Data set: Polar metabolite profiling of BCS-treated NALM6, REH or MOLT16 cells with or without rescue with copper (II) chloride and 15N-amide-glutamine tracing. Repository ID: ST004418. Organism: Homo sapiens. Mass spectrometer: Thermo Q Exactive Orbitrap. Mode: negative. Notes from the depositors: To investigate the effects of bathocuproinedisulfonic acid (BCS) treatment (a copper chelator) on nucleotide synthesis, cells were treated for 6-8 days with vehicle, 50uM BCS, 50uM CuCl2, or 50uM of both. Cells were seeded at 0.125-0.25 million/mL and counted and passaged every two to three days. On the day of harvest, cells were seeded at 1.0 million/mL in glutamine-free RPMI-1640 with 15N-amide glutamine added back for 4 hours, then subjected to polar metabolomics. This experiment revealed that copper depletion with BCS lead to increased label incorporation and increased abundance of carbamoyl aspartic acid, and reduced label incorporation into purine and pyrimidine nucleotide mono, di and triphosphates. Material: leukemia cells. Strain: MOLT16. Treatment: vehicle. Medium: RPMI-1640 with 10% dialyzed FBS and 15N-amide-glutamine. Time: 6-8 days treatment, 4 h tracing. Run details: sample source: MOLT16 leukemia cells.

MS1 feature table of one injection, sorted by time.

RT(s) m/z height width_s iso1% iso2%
720 289.950 1.4e5 17 - -
721 288.950 1.1e6 15 - -
722 366.928 1.7e5 17 - -
722 312.943 1.5e5 12 - -
723 265.021 2.7e5 27 - -
723 345.058 4.1e5 27 - -
723 261.073 1.8e5 13 - -
723 270.992 1.5e5 18 - -
723 187.026 1.4e5 17 - -
725 113.026 2.0e5 60 - -
725 473.069 1.6e5 26 21 -
725 88.992 1.6e5 18 - -
725 88.966 1.6e5 11 - -
726 409.044 7.2e5 37 16 -
726 594.927 2.2e5 12 46 27
726 72.993 2.1e5 14 - -
726 328.980 1.9e5 10 - -
726 389.986 1.4e5 38 - -
727 320.063 1.1e6 18 - -
728 197.978 1.4e5 18 - -
729 272.042 2.1e5 14 7 -
729 235.010 7.9e5 13 - -
729 118.944 2.5e5 14 - -
729 252.961 1.8e5 12 - -
730 390.982 6.5e5 18 - -
731 96.960 1.7e6 15 - -
731 483.960 6.5e5 16 19 -
731 442.018 2.3e5 18 - -
731 216.910 1.5e5 11 - -
731 321.066 1.5e5 18 22 -
731 231.052 1.4e5 17 - -
732 482.962 2.6e6 15 - -
732 504.931 1.6e6 15 35 20
732 186.006 6.2e5 18 - -
732 231.016 4.2e5 14 - -
732 402.996 3.3e5 19 - -
732 392.904 2.2e5 17 - -
732 174.042 1.8e5 20 - -
732 111.022 1.6e5 21 - -
732 177.005 1.5e5 20 - -
